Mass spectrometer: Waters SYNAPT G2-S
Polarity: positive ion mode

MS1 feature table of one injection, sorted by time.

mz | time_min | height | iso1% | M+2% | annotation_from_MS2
151.075 | 3.59 | 7.1e3 | - | - |
359.131 | 3.65 | 4.1e4 | - | - |
483.145 | 3.65 | 1.5e4 | - | - |
231.136 | 3.65 | 5.7e3 | - | - |
401.141 | 3.65 | 4.2e3 | - | - |
289.098 | 3.65 | 4.0e3 | - | - |
191.143 | 3.65 | 3.8e3 | - | - |
383.131 | 3.73 | 7.3e4 | 16 | - |
130.065 | 3.73 | 3.4e4 | - | - |
267.121 | 3.73 | 2.2e4 | 14 | - |
387.161 | 3.73 | 8.1e3 | - | - |
207.100 | 3.73 | 7.7e3 | - | - |
118.065 | 3.73 | 5.1e3 | - | - |
449.141 | 3.79 | 7.8e4 | - | - |
233.117 | 3.79 | 1.3e4 | - | - |
255.120 | 3.79 | 7.2e3 | - | - |
137.060 | 3.79 | 6.8e3 | - | - |
103.054 | 3.79 | 4.2e3 | - | - |
273.075 | 3.87 | 1.3e4 | - | - |
362.114 | 3.87 | 7.5e3 | - | - |
450.174 | 3.87 | 6.6e3 | - | - |
481.130 | 3.87 | 6.5e3 | 23 | - |
185.115 | 3.93 | 6.8e3 | - | - |
425.142 | 3.93 | 6.1e3 | 18 | - |
251.126 | 3.93 | 5.5e3 | - | - |
399.161 | 3.99 | 3.8e3 | - | - |
370.082 | 4.07 | 9.3e3 | - | - |
451.192 | 4.07 | 6.1e3 | - | - |
330.100 | 4.13 | 2.2e6 | - | - | C17H17ClN3O2+
332.098 | 4.13 | 6.6e5 | - | - |
209.047 | 4.13 | 2.3e5 | - | - |
287.058 | 4.13 | 7.7e4 | - | - |
509.161 | 4.13 | 4.2e4 | 22 | - |
197.081 | 4.13 | 3.7e4 | - | - |
153.057 | 4.13 | 1.0e4 | - | - |
265.104 | 4.13 | 7.5e3 | 19 | - |
333.130 | 4.13 | 7.2e3 | - | - |
227.059 | 4.13 | 6.0e3 | - | - |
211.094 | 4.13 | 4.3e3 | - | - |
525.129 | 4.13 | 4.2e3 | - | - |
133.065 | 4.13 | 4.1e3 | - | - |
346.119 | 4.21 | 2.5e6 | 16 | 2 |
368.101 | 4.21 | 2.8e5 | 16 | - |
328.109 | 4.21 | 2.5e5 | 16 | - |
217.041 | 4.21 | 2.8e4 | - | - |
445.035 | 4.21 | 1.2e4 | - | - |
286.201 | 4.21 | 8.9e3 | 20 | - |
409.146 | 4.21 | 5.7e3 | - | - |
369.151 | 4.27 | 1.1e6 | 16 | 2 |
311.148 | 4.27 | 6.9e4 | - | - | C16H23O6+
385.121 | 4.27 | 2.2e4 | - | - |
135.117 | 4.27 | 2.1e4 | - | - |
391.133 | 4.27 | 2.0e4 | - | - |
193.120 | 4.27 | 1.7e4 | 13 | - |
107.086 | 4.27 | 1.4e4 | - | - |
247.133 | 4.27 | 1.0e4 | - | - |
275.127 | 4.27 | 7.2e3 | - | - |
473.198 | 4.27 | 5.0e3 | - | - |
172.976 | 4.27 | 3.8e3 | - | - |
249.148 | 4.27 | 3.7e3 | - | - |
293.147 | 4.35 | 4.2e5 | 12 | 3 |
429.172 | 4.35 | 2.3e5 | - | - |
271.165 | 4.35 | 1.6e5 | - | - | C13H23N2O4+
130.050 | 4.35 | 3.4e4 | - | - |
254.139 | 4.35 | 2.3e4 | - | - |
125.096 | 4.35 | 1.8e4 | - | - |
147.077 | 4.35 | 1.8e4 | - | - |
129.066 | 4.35 | 1.7e4 | - | - |
253.141 | 4.35 | 1.1e4 | - | - |
315.129 | 4.35 | 1.0e4 | - | - |
149.133 | 4.35 | 8.3e3 | - | - |
267.120 | 4.35 | 6.1e3 | - | - |
253.154 | 4.35 | 5.6e3 | - | - |
435.125 | 4.35 | 4.4e3 | - | - |
221.077 | 4.41 | 1.3e4 | - | - |
330.227 | 4.41 | 1.3e4 | - | - |
409.182 | 4.41 | 4.5e3 | - | - |
309.129 | 4.47 | 4.4e3 | - | - |
163.075 | 4.47 | 3.6e3 | - | - |
369.151 | 4.54 | 6.4e5 | 14 | - |
311.148 | 4.54 | 3.1e4 | - | - | C16H23O6+
193.062 | 4.54 | 2.3e4 | - | - |
391.133 | 4.54 | 2.0e4 | - | - |
193.121 | 4.54 | 1.5e4 | - | - |
135.117 | 4.54 | 1.1e4 | - | - |
184.057 | 4.54 | 1.1e4 | - | - |
265.143 | 4.54 | 1.0e4 | - | - |
400.080 | 4.54 | 9.6e3 | - | - |
107.086 | 4.54 | 8.5e3 | - | - |
153.127 | 4.54 | 7.8e3 | - | - |
247.132 | 4.54 | 6.5e3 | - | - |
147.117 | 4.54 | 6.4e3 | - | - |
431.121 | 4.54 | 4.9e3 | - | - |
457.202 | 4.60 | 5.5e3 | - | - |
330.227 | 4.68 | 7.8e4 | - | - |
285.184 | 4.68 | 1.9e4 | - | - | C19H25O2+
411.161 | 4.68 | 1.4e4 | 20 | - |
235.131 | 4.68 | 4.0e3 | - | - |
291.120 | 4.68 | 3.6e3 | - | - |
195.912 | 4.82 | 3.9e3 | - | - |
360.098 | 4.88 | 2.4e4 | - | - |
537.227 | 4.88 | 5.3e3 | - | - |
165.091 | 4.88 | 3.9e3 | - | - |
303.086 | 4.94 | 4.3e3 | - | - |
385.146 | 4.94 | 4.0e3 | 18 | - |
286.201 | 5.02 | 8.0e5 | 13 | - |
450.175 | 5.02 | 2.0e5 | - | - | C22H28NO9+
267.120 | 5.02 | 6.8e4 | 13 | - |
449.177 | 5.02 | 1.0e4 | - | - |
249.109 | 5.02 | 6.5e3 | - | - |
308.183 | 5.02 | 6.2e3 | - | - |
209.116 | 5.02 | 6.0e3 | - | - |
362.114 | 5.07 | 4.6e3 | - | - |
429.172 | 5.15 | 9.4e3 | - | - |
363.104 | 5.21 | 5.5e3 | - | - |
137.988 | 5.21 | 4.4e3 | - | - |
190.933 | 5.21 | 4.1e3 | - | - |
506.155 | 5.29 | 7.4e3 | 25 | - |
463.156 | 5.35 | 1.6e5 | - | - | C21H28NaO10+
151.075 | 5.35 | 3.6e4 | - | - | C9H11O2+
247.133 | 5.35 | 1.4e4 | - | - |
240.065 | 5.35 | 1.3e4 | - | - |
265.142 | 5.35 | 9.5e3 | 15 | - |
123.081 | 5.35 | 3.6e3 | - | - |
113.964 | 5.41 | 3.8e3 | - | - |
473.198 | 5.49 | 4.5e4 | 22 | - |
221.154 | 5.49 | 9.1e3 | - | - |
203.143 | 5.49 | 4.6e3 | - | - |
401.177 | 5.49 | 3.7e3 | - | - |
286.201 | 5.54 | 2.4e4 | 13 | - |
389.177 | 5.54 | 1.4e4 | - | - |
297.167 | 5.54 | 8.0e3 | 17 | - |
371.166 | 5.62 | 1.7e4 | - | - |
328.212 | 5.62 | 8.5e3 | - | - |
314.104 | 5.68 | 8.6e3 | - | - |
276.159 | 5.68 | 8.2e3 | - | - |
345.187 | 5.68 | 3.6e3 | 17 | - |
344.103 | 5.76 | 1.0e5 | - | - |
311.146 | 5.76 | 2.2e4 | - | - |
125.096 | 5.76 | 8.5e3 | - | - |
269.136 | 5.76 | 5.9e3 | - | - |
378.108 | 5.76 | 4.8e3 | - | - |
298.201 | 5.82 | 1.3e4 | - | - |
369.151 | 5.82 | 9.7e3 | - | - |
207.102 | 5.82 | 8.5e3 | - | - |
249.111 | 5.82 | 6.7e3 | - | - |
237.185 | 5.82 | 6.3e3 | - | - |
231.101 | 5.82 | 3.8e3 | - | - |
331.226 | 5.88 | 1.0e5 | - | - |
565.260 | 5.88 | 1.0e5 | 27 | - |
330.227 | 5.88 | 5.6e4 | - | - |
341.120 | 5.88 | 2.3e4 | - | - |
389.177 | 5.88 | 2.1e4 | - | - |
271.205 | 5.88 | 1.3e4 | - | - |
596.189 | 5.88 | 9.2e3 | - | - |
199.021 | 5.88 | 9.1e3 | - | - |
389.228 | 5.88 | 8.0e3 | - | - |
473.198 | 5.88 | 6.0e3 | - | - |
253.195 | 5.88 | 5.9e3 | - | - |
305.099 | 5.96 | 1.5e4 | - | - |
463.156 | 5.96 | 1.4e4 | 21 | - |
469.203 | 5.96 | 1.1e4 | - | - |
450.175 | 5.96 | 6.6e3 | - | - |
151.075 | 5.96 | 4.4e3 | - | - |
435.197 | 6.02 | 7.6e4 | - | - |
360.134 | 6.02 | 6.8e4 | - | - |
253.143 | 6.02 | 4.7e4 | - | - |
314.221 | 6.02 | 4.3e4 | - | - |
455.223 | 6.02 | 3.7e4 | 22 | - |
201.164 | 6.02 | 2.1e4 | - | - |
275.125 | 6.02 | 2.0e4 | - | - |
219.174 | 6.02 | 1.0e4 | - | - |
123.117 | 6.02 | 1.0e4 | - | - |
431.187 | 6.02 | 7.3e3 | - | - |
363.177 | 6.02 | 6.5e3 | - | - |
151.112 | 6.02 | 5.0e3 | - | - |
201.127 | 6.02 | 4.1e3 | - | - |
310.201 | 6.10 | 1.4e6 | 16 | - |
251.127 | 6.10 | 3.9e4 | 14 | - |
455.187 | 6.10 | 3.2e4 | 23 | - |
560.305 | 6.10 | 1.3e4 | - | - |
273.110 | 6.10 | 1.0e4 | 17 | - |
332.184 | 6.10 | 8.2e3 | - | - |
308.185 | 6.10 | 7.2e3 | - | - |
157.050 | 6.10 | 6.3e3 | - | - |
427.155 | 6.10 | 5.3e3 | - | - |
131.086 | 6.10 | 4.6e3 | - | - |
385.145 | 6.10 | 3.8e3 | - | - |
300.217 | 6.16 | 1.0e6 | 15 | - | C16H30NO4+
464.190 | 6.16 | 1.2e5 | - | - | C23H30NO9+
331.226 | 6.16 | 9.0e4 | 21 | - |
241.143 | 6.16 | 3.7e4 | - | - |
145.065 | 6.16 | 2.2e4 | - | - |
507.256 | 6.16 | 2.0e4 | 30 | - |
282.111 | 6.16 | 1.7e4 | - | - |
489.246 | 6.16 | 1.5e4 | - | - |
288.158 | 6.16 | 1.2e4 | - | - |
139.112 | 6.16 | 1.1e4 | - | - |
291.118 | 6.16 | 9.9e3 | - | - |
475.245 | 6.16 | 9.1e3 | - | - |
